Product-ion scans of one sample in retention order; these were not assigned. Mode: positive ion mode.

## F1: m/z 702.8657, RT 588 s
#peak_mz	INTENSITY
362.9233	128
294.9358	47
227.9547	70
226.9512	999
200.9518	45
158.9624	221

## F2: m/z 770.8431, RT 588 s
#peak_mz	INTENSITY
362.9236	204
294.9393	64
294.8936	41
227.9595	58
226.9494	999
158.9661	204

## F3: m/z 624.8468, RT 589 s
#peak_mz	INTENSITY
623.0344	344
622.0282	999
621.8965	47
557.9943	68
540.9974	79
539.9958	197
475.9682	65
456.0018	46
226.9508	429
226.8984	50
218.9149	95
216.9254	310
200.9478	109
158.9680	216

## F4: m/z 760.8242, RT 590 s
#peak_mz	INTENSITY
421.2328	46
420.8816	61
362.9201	83
352.8925	213
294.9308	90
270.9718	81
226.9514	999
218.9212	140
216.9248	481
200.9484	106
184.0723	244
158.9656	139
158.9509	91
101.0746	191

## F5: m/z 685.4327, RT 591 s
#peak_mz	INTENSITY
685.4327	999

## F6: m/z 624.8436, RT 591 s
#peak_mz	INTENSITY
623.0371	192
622.9393	52
622.0231	999
621.9011	47
558.0071	79
540.0042	215
477.9919	46
475.9922	88
421.2248	74
331.9518	61
226.9523	323
216.9228	304
200.9540	46
158.9682	213

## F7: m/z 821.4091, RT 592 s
#peak_mz	INTENSITY
687.4367	104
686.4356	490
685.4312	999
226.9559	80
216.9207	42

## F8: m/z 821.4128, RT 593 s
#peak_mz	INTENSITY
687.4338	169
686.4321	332
686.3508	87
685.4363	999
685.2673	66
352.8975	45
226.9530	122
218.9229	77
216.9231	76
200.9492	43

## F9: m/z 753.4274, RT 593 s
#peak_mz	INTENSITY
687.4478	60
687.3906	43
686.4373	525
686.2704	41
685.4337	999
685.2881	40
412.8300	55
270.9798	81
226.9592	228
226.9263	47
218.9249	74
218.0769	46
216.9267	153
158.9709	41

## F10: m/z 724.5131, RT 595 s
#peak_mz	INTENSITY
687.4435	53
686.4356	333
685.4335	999
589.5339	72
588.5278	161

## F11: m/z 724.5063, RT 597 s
#peak_mz	INTENSITY
687.4437	60
686.4371	324
685.4298	999
589.5311	213
588.5280	532

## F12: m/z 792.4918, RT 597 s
#peak_mz	INTENSITY
589.5355	115
588.5245	241
452.8407	41
404.9065	50
244.9811	73
226.9499	827
226.9121	41
216.9250	95
200.9529	92
184.0783	222
158.9673	999
158.9107	53
134.9948	80

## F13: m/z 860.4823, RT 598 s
#peak_mz	INTENSITY
588.5358	103
588.4966	54
294.9276	56
270.9688	41
226.9520	999
226.8848	44
216.9200	85
198.1298	54
158.9677	409

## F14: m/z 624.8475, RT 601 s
#peak_mz	INTENSITY
623.0260	198
622.0193	999
558.0132	59
540.0008	202
477.9827	71
457.9823	50
455.9824	75
393.9725	59
287.9516	59
226.9481	486
218.9195	161
216.9245	327
200.9582	50
158.9656	212

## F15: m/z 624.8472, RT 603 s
#peak_mz	INTENSITY
623.0175	209
622.0254	999
558.0156	63
539.9858	145
477.9756	91
475.9964	73
455.9825	67
421.2375	67
393.9637	72
352.9476	73
226.9543	578
218.9205	158
216.9196	394
158.9626	256

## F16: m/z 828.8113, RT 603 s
#peak_mz	INTENSITY
488.8745	73
422.8729	90
420.8857	231
362.9232	110
354.8961	91
352.8981	280
294.9313	117
284.9187	96
270.9762	183
226.9515	999
216.9221	466
200.9530	120
184.0698	74
158.9658	196

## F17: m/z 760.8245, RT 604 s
#peak_mz	INTENSITY
430.9144	64
421.2373	76
420.8895	61
362.9192	58
352.8989	210
336.9135	89
226.9517	999
226.8990	73
218.9201	237
216.9231	468
200.9505	124
184.0739	148
158.9641	256
101.0732	57

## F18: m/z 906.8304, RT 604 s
#peak_mz	INTENSITY
566.8901	78
498.9048	65
430.9039	308
421.1970	41
362.9247	311
298.9645	44
294.9387	168
270.9901	49
270.9660	42
226.9511	999
216.9197	122
200.9487	62
158.9666	204
158.9454	43

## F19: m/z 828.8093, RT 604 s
#peak_mz	INTENSITY
430.9091	73
422.8873	129
420.8880	166
362.9255	144
354.8975	121
352.9008	228
294.9376	120
284.9216	81
270.9740	131
226.9524	999
218.9185	140
216.9232	589
158.9648	152
135.0058	102

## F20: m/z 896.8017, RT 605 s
#peak_mz	INTENSITY
488.8838	101
474.9216	90
430.9207	106
421.8916	95
420.8849	115
362.9274	302
354.8857	122
352.8938	254
270.9707	201
226.9506	999
218.9244	89
216.9198	278
158.9668	158
135.0035	142

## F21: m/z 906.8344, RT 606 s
#peak_mz	INTENSITY
634.8862	63
603.5261	87
498.8931	81
432.9137	62
430.9133	408
362.9243	340
294.9373	192
270.9700	84
227.9550	76
226.9517	999
216.9267	185
200.9428	79
158.9674	180
158.9359	72

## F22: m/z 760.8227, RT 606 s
#peak_mz	INTENSITY
420.8728	89
362.9305	52
354.8899	51
352.8922	147
294.9373	90
270.9685	62
226.9539	999
226.8826	62
218.9214	146
216.9240	423
200.9539	115
184.0746	134
158.9650	190
135.0103	99

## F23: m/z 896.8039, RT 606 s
#peak_mz	INTENSITY
488.8872	101
430.9111	165
422.8806	126
420.8768	219
392.8779	87
362.9004	108
352.8980	236
294.9335	96
270.9877	100
270.9690	92
227.9569	116
226.9528	999
216.9235	410
158.9635	140

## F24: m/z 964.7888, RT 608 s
#peak_mz	INTENSITY
624.8589	93
430.9136	258
422.8839	109
420.8785	207
362.9228	98
352.8947	231
294.9417	102
284.9091	108
227.9615	105
226.9537	999
218.9187	127
216.9213	128
200.9547	109
158.9629	176

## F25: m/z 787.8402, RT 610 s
#peak_mz	INTENSITY
785.5974	88
380.9420	105
270.9818	142
244.9778	178
226.9500	596
218.9147	118
216.9176	181
200.9529	158
185.0831	86
184.0745	999
184.0354	106
158.9701	84
134.9895	101
124.0930	106

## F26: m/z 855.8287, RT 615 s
#peak_mz	INTENSITY
570.7917	88
447.8958	128
430.9091	144
380.9494	119
378.9200	106
362.9281	164
310.9284	109
270.9749	252
244.9798	100
226.9523	999
216.9265	232
200.9435	111
158.9676	147
135.0040	133

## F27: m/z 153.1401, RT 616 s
#peak_mz	INTENSITY
153.1409	999
125.1074	48
123.0916	41
111.0911	122

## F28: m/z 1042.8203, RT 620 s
#peak_mz	INTENSITY
702.8711	103
634.8799	154
566.8910	151
498.9029	326
498.8270	85
430.9135	653
430.8253	115
362.9227	407
294.9292	175
270.9604	88
226.9514	999
216.9250	144
200.9540	131
158.9635	211

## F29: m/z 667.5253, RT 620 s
#peak_mz	INTENSITY
667.5305	321
602.5407	120
392.9097	92
362.9271	120
327.2180	105
326.9002	84
312.3053	177
311.2914	320
270.9839	127
226.9531	999
216.9260	131
200.9522	424
158.9667	352
135.0057	227

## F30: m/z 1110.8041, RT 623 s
#peak_mz	INTENSITY
770.8589	159
702.8729	121
566.8917	337
498.9067	226
498.8607	103
430.9147	583
430.8420	176
362.9266	405
294.9395	181
270.9709	76
255.9778	109
226.9528	999
200.9436	81
158.9674	290

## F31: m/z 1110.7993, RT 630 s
#peak_mz	INTENSITY
702.8591	85
634.8730	109
624.8312	78
566.8957	174
498.8959	358
430.9123	628
430.8469	109
362.9311	388
352.9050	77
294.9402	160
226.9514	999
216.9214	102
158.9646	223
135.0052	79

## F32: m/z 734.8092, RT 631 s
#peak_mz	INTENSITY
430.9123	96
362.9364	107
362.9173	114
329.2406	68
325.2081	91
312.0345	75
294.9365	105
270.9762	134
268.9394	77
226.9498	999
216.9237	132
200.9518	104
158.9641	345
135.0021	115

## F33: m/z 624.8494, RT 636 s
#peak_mz	INTENSITY
623.0340	240
622.0273	999
621.9109	66
559.0215	71
558.0117	106
540.0054	190
477.9854	113
475.9991	65
421.2439	66
226.9536	389
218.9139	119
216.9227	426
158.9642	373
134.9974	68

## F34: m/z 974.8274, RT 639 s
#peak_mz	INTENSITY
777.5057	42
566.8915	125
566.8539	68
498.8818	90
430.9136	445
362.9233	279
294.9420	221
270.9751	67
227.9519	61
226.9512	999
216.9121	47
176.0590	44
158.9651	115
135.0070	77

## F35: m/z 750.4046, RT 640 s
#peak_mz	INTENSITY
712.3865	180
712.3307	40
711.3827	489
710.3825	409
710.2488	41
709.3778	999
617.5733	154
616.5695	310
270.9763	121
226.9519	200
218.9182	41
216.9217	49
158.9659	87
135.0027	69

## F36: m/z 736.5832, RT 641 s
#peak_mz	INTENSITY
670.5880	185
669.5952	564
668.5970	999
668.5325	407
362.9271	119
312.0434	77
270.9698	220
227.9430	120
226.9525	919
216.9224	104
200.9539	100
176.0729	101
158.9663	247
135.0005	219

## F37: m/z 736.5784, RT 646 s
#peak_mz	INTENSITY
670.6111	76
670.5580	59
669.5993	175
668.5946	583
430.9131	83
362.9288	74
298.0157	57
294.9302	63
270.9731	152
260.9456	72
226.9510	999
200.9467	112
158.9648	234
135.0046	207

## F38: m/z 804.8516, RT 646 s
#peak_mz	INTENSITY
670.5905	117
669.5873	182
668.6021	332
668.5616	250
430.9050	96
362.9231	129
294.9302	121
270.9779	185
260.9431	96
226.9500	999
226.9060	87
200.9544	140
158.9633	350
134.9998	201

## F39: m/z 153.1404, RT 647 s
#peak_mz	INTENSITY
153.1394	999
138.1150	51
137.1075	40
125.0842	34
111.0926	112
110.0919	31
98.0880	58
96.0841	99
95.0555	32

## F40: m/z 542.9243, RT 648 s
#peak_mz	INTENSITY
540.5225	110
348.9582	49
311.2861	65
284.2773	47
270.9759	261
256.2581	112
226.9496	66
203.0785	48
202.9934	84
200.9502	450
158.0212	47
135.0050	999
134.9648	61
134.0206	54

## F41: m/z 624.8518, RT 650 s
#peak_mz	INTENSITY
623.0328	341
622.0303	999
558.0120	93
540.0023	206
477.9764	74
455.9692	73
352.8942	84
291.9328	70
270.9689	77
226.9525	354
218.9212	98
216.9229	409
158.9665	292
135.0068	93

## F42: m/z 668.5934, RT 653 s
#peak_mz	INTENSITY
666.6545	92
312.2957	176
311.2885	508
311.2031	93
311.1691	63
270.9749	79
226.9499	999
216.9168	62
200.9565	61
176.0618	67
162.0654	60
158.9640	307
135.0058	204
120.0122	71

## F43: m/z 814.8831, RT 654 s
#peak_mz	INTENSITY
751.4948	68
406.9566	90
362.9103	126
338.9723	55
294.9252	62
271.9882	97
270.9765	999
269.9904	72
226.9533	600
200.9515	348
200.9253	83
184.0742	85
158.9668	95
135.0040	264

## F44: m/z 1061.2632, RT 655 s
#peak_mz	INTENSITY
1061.2600	999
1059.2660	723
1059.1150	80
583.8691	64
518.9760	116
498.9014	88
448.9473	75
430.8992	152
380.9604	69
379.9172	82
312.0271	65
270.9844	68
226.9510	633
158.9605	109

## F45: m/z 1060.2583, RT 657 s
#peak_mz	INTENSITY
1060.2599	999
447.9156	72
430.9128	68
415.0413	61
362.9298	70
362.9095	62
357.0658	82
312.0394	76
270.9749	62
241.0876	58
227.9587	64
226.9496	519
158.9661	67
135.0054	82

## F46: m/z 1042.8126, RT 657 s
#peak_mz	INTENSITY
634.8761	101
634.8431	73
566.8743	117
498.8845	164
431.8918	68
430.9073	615
421.2295	93
362.9226	527
314.9993	67
294.9402	90
226.9488	999
226.9154	107
216.9222	93
158.9667	102

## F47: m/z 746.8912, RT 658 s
#peak_mz	INTENSITY
421.2220	117
404.9129	80
338.9576	108
336.9282	267
294.9422	77
270.9770	999
270.9066	81
268.9673	83
226.9540	384
202.9908	157
200.9517	527
158.9626	169
135.0051	499
134.0110	96

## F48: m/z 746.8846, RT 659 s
#peak_mz	INTENSITY
437.2141	66
362.9225	70
338.9569	110
336.9240	261
271.9759	55
270.9771	999
269.9864	82
268.9622	68
226.9477	301
216.9173	61
200.9479	413
158.9651	209
135.0047	428
134.0221	65

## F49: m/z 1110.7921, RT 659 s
#peak_mz	INTENSITY
702.8282	99
634.8534	205
566.8806	302
566.8113	81
498.8977	489
430.9720	85
430.9147	862
430.8544	85
363.9353	100
362.9303	468
294.9313	127
227.9597	109
226.9503	999
158.9592	112

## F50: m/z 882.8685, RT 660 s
#peak_mz	INTENSITY
474.9415	141
430.9152	80
430.8931	65
404.9249	75
362.9230	121
336.9180	223
326.9606	62
270.9768	999
226.9497	485
226.8971	58
200.9469	258
158.9670	81
135.0037	107
134.9839	93

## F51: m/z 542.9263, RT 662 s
#peak_mz	INTENSITY
272.0569	42
270.9785	280
268.9597	57
226.9477	45
204.0459	67
203.0374	52
202.9881	65
200.9526	266
176.0652	89
158.9693	115
135.0050	999
132.9887	45
107.9568	51

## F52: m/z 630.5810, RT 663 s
#peak_mz	INTENSITY
630.5865	768
628.5675	51
598.5622	85
292.1719	52
270.9907	56
244.9732	58
226.9521	999
188.0255	49
176.0737	47
158.9660	563
150.9951	47
135.0032	159

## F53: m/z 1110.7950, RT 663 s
#peak_mz	INTENSITY
770.8629	76
702.8698	99
634.8849	176
566.8799	165
498.9033	268
498.8324	96
430.9225	485
362.9265	456
298.0280	80
294.9364	152
270.9738	211
226.9554	999
216.9276	70
158.9647	77

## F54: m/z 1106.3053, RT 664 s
#peak_mz	INTENSITY
770.8092	59
702.8439	78
566.8971	152
559.9279	68
498.9052	150
474.8669	54
430.9124	434
380.9402	60
362.9261	275
298.0157	52
294.9271	100
270.9671	102
226.9502	999
158.9666	84

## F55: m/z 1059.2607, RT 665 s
#peak_mz	INTENSITY
1059.2620	999
447.9049	74
415.0445	71
359.0315	76
356.0701	221
355.0639	120
299.0592	164
270.9774	70
241.0956	95
240.0958	91
239.0948	219
226.9504	251
225.0478	96
167.0560	95

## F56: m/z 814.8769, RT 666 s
#peak_mz	INTENSITY
542.9289	101
430.9150	56
406.9550	101
404.9212	76
336.9121	93
272.9703	55
270.9745	999
270.9133	95
269.9870	62
226.9532	311
200.9542	262
184.0653	94
158.9651	147
135.0051	385

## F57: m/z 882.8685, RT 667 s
#peak_mz	INTENSITY
542.9238	65
474.9644	67
474.9173	75
430.9137	128
406.9547	98
338.9289	71
336.9276	215
270.9736	999
269.9918	79
226.9484	452
202.9883	77
200.9572	101
200.9249	65
135.0045	318

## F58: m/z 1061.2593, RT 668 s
#peak_mz	INTENSITY
1061.2589	983
1059.2596	999
1059.0500	42
1058.9741	42
430.9105	69
362.9197	62
355.0720	48
270.9829	53
226.9496	162
158.9670	50

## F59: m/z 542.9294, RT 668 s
#peak_mz	INTENSITY
274.0640	58
270.9764	155
256.2642	50
226.9513	56
204.0622	40
202.9948	70
202.9613	41
200.9512	202
176.0664	52
158.9681	47
136.0061	75
135.0048	999
134.0195	95

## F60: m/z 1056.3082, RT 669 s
#peak_mz	INTENSITY
430.0869	255
429.0893	372
415.0284	213
359.0204	240
357.0608	305
356.0741	516
355.0707	905
300.0691	291
299.0612	495
239.0960	999
226.9512	465
225.0422	311
225.0241	189
167.0561	408

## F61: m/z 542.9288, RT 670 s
#peak_mz	INTENSITY
540.5098	96
311.2883	87
272.9706	54
270.9745	217
204.9828	64
204.0692	54
202.9838	68
200.9504	207
162.0536	52
136.0037	66
135.0058	999
134.0160	78
133.9790	55
132.9963	82

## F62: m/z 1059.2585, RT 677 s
#peak_mz	INTENSITY
1059.2584	999
430.9219	83
429.0933	86
357.0659	82
356.0641	85
355.0660	155
301.0625	67
300.0643	82
299.0636	166
270.9786	76
239.0946	184
226.9501	200
221.0811	75
167.0584	65

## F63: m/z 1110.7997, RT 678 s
#peak_mz	INTENSITY
770.8654	95
702.8713	115
702.8322	80
634.8826	150
566.8843	180
500.9069	84
498.9048	424
430.9082	783
362.9217	606
298.0154	115
294.9391	118
270.9695	97
226.9524	999
158.9685	97

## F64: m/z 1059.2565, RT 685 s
#peak_mz	INTENSITY
1059.2531	999
430.9106	101
430.0873	67
362.9295	65
357.0617	65
356.0643	167
355.0655	208
299.0618	286
270.9785	68
240.0932	65
239.0950	273
239.0577	74
226.9516	158
167.0590	109

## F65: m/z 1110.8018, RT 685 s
#peak_mz	INTENSITY
702.8640	85
702.8135	88
634.8809	176
566.9009	273
566.8637	181
498.9083	330
433.9910	73
431.9014	82
430.9062	452
362.9229	401
294.9382	124
270.9875	111
226.9522	999
158.9647	131

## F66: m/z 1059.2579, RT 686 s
#peak_mz	INTENSITY
1059.2609	999
431.0890	55
362.9252	61
359.0289	67
357.0703	79
356.0496	66
355.0653	123
300.0664	62
299.0628	145
240.0986	78
239.0979	113
226.9485	128
225.0491	74
167.0529	61

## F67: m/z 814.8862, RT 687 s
#peak_mz	INTENSITY
677.6093	78
676.6209	207
676.5750	131
474.9376	100
430.9201	86
406.9393	96
362.9320	94
338.9544	90
271.9866	134
270.9764	999
226.9482	391
200.9526	231
158.9709	116
135.0060	244

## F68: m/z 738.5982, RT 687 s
#peak_mz	INTENSITY
672.6016	96
671.6143	373
671.4551	41
670.6064	999
670.4636	57
532.9539	42
294.9391	60
244.0469	53
227.9541	54
226.9523	284
158.9665	110

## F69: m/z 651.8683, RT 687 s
#peak_mz	INTENSITY
283.2812	121
282.2714	156
265.2711	306
264.2660	999
264.2057	102
244.9380	98
243.9374	96
227.9513	83
226.9518	425
176.0664	254
175.0342	95
162.0535	83
158.9684	217
135.0077	199

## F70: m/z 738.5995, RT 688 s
#peak_mz	INTENSITY
672.6221	108
671.6181	475
671.5119	49
670.6108	999
243.9232	40
226.9535	207
158.9665	86

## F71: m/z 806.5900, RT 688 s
#peak_mz	INTENSITY
672.6271	128
671.6161	557
671.4915	48
671.4350	42
670.6118	999
362.9341	66
226.9469	112
135.0035	40

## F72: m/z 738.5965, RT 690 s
#peak_mz	INTENSITY
672.6185	77
671.6154	490
670.6093	999
670.4927	98
670.4272	50
226.9503	109
158.9625	74
135.0124	41

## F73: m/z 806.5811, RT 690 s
#peak_mz	INTENSITY
672.6207	154
671.6144	541
671.5051	44
670.6071	999
362.9186	71
226.9518	258
158.9617	63

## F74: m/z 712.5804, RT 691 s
#peak_mz	INTENSITY
646.5952	139
646.5378	40
646.4321	40
645.5988	540
645.5294	105
645.4637	42
644.5926	999
644.4737	45
226.9498	68
158.9651	63

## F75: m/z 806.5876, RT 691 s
#peak_mz	INTENSITY
672.6226	105
672.5486	57
671.6111	430
670.6069	999
670.4797	60
270.9722	51
260.9427	41
226.9511	193
158.9644	81

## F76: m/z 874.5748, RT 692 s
#peak_mz	INTENSITY
671.6208	61
671.5811	104
670.6105	226
670.5443	68
670.5109	55
644.5566	48
430.9150	99
362.9158	85
328.8964	51
296.0067	48
270.9746	107
228.9575	61
226.9515	999
158.9666	677

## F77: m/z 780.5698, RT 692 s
#peak_mz	INTENSITY
646.6047	108
645.5894	460
645.4694	46
644.5917	999
644.5029	117
644.4462	55
226.9461	60
135.0046	40

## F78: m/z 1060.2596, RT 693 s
#peak_mz	INTENSITY
1060.2556	999
430.9148	146
356.0646	84
355.0727	104
312.0385	71
300.0621	82
299.0574	122
243.9494	70
240.0888	69
239.0953	113
226.9484	196
225.0411	78
221.0822	85
167.0579	66

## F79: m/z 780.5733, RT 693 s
#peak_mz	INTENSITY
646.5992	111
645.6011	461
644.5933	999
644.4505	63
226.9495	73

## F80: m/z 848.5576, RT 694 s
#peak_mz	INTENSITY
646.6055	92
645.5947	118
644.5941	208
362.9263	75
294.9461	42
228.9588	41
227.9560	75
226.9489	904
216.9316	52
158.9659	999
135.0063	48

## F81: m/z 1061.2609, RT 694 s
#peak_mz	INTENSITY
1061.2643	999
1059.2585	773
793.0768	64
447.9089	88
430.8994	117
361.0223	82
356.0669	61
355.0615	84
295.0639	59
270.9711	68
256.9656	59
243.9223	70
242.0871	75
226.9524	286

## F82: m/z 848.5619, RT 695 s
#peak_mz	INTENSITY
646.5987	62
645.6056	165
644.5857	323
644.5099	71
270.9748	67
227.9589	49
226.9511	999
226.8883	58
158.9663	793

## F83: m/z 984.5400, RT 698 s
#peak_mz	INTENSITY
645.6082	42
645.5610	45
644.5898	172
294.9425	101
270.9760	54
227.9552	51
226.9516	999
158.9677	363

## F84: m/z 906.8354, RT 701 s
#peak_mz	INTENSITY
566.8885	57
498.8989	108
430.9087	246
430.8347	53
362.9238	311
298.0077	41
294.9344	118
226.9535	999
158.9668	65

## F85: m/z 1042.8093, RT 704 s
#peak_mz	INTENSITY
566.8965	167
566.8530	85
498.9004	209
498.8708	212
430.9034	656
430.8539	143
362.9245	565
362.8649	124
298.0206	96
294.9400	222
270.9839	83
226.9501	999
158.9654	93
135.0046	85

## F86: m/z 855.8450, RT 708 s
#peak_mz	INTENSITY
518.9529	90
447.9045	189
362.9281	107
315.0000	172
312.0318	97
294.9387	112
270.9657	107
243.9403	153
226.9531	999
226.9194	92
200.9541	73
176.0723	78
158.9621	205
135.0029	128

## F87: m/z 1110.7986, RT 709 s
#peak_mz	INTENSITY
770.8439	120
702.8852	105
634.8802	243
566.8842	283
566.8442	118
498.9009	262
431.9163	149
430.9127	999
362.9236	516
362.8778	128
294.9336	115
226.9482	945
226.8893	117
158.9562	101

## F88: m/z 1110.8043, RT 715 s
#peak_mz	INTENSITY
702.8530	191
634.8766	187
566.8865	319
566.8347	121
498.9059	674
431.9244	135
430.9156	819
362.9248	722
294.9379	243
227.9652	131
226.9535	999
226.9116	143
158.9636	136
135.0070	121

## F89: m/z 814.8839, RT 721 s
#peak_mz	INTENSITY
488.2319	77
406.9503	86
362.9290	98
336.9206	193
314.0509	80
271.9875	104
270.9773	999
269.9909	96
243.9416	102
226.9520	758
200.9533	331
184.0724	103
158.9676	308
135.0047	235

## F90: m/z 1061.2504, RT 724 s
#peak_mz	INTENSITY
1061.2572	886
1059.2571	999
1059.1289	88
566.9035	84
515.8961	104
498.9084	149
447.9007	114
430.9261	91
430.8984	79
362.9288	168
294.9283	105
270.9763	83
226.9502	873
158.9666	121

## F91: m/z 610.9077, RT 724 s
#peak_mz	INTENSITY
570.2807	68
476.9836	69
336.9551	76
336.9240	57
283.2556	117
270.9742	344
270.9383	65
226.9552	96
202.9889	92
200.9521	999
158.9566	134
135.0054	746
134.0257	120
132.9930	59

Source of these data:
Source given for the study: animalia
Instrument: maXis
Preparation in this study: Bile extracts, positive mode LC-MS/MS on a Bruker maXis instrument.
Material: bile
Method: positive mode LC-MS/MS, maXis
Study: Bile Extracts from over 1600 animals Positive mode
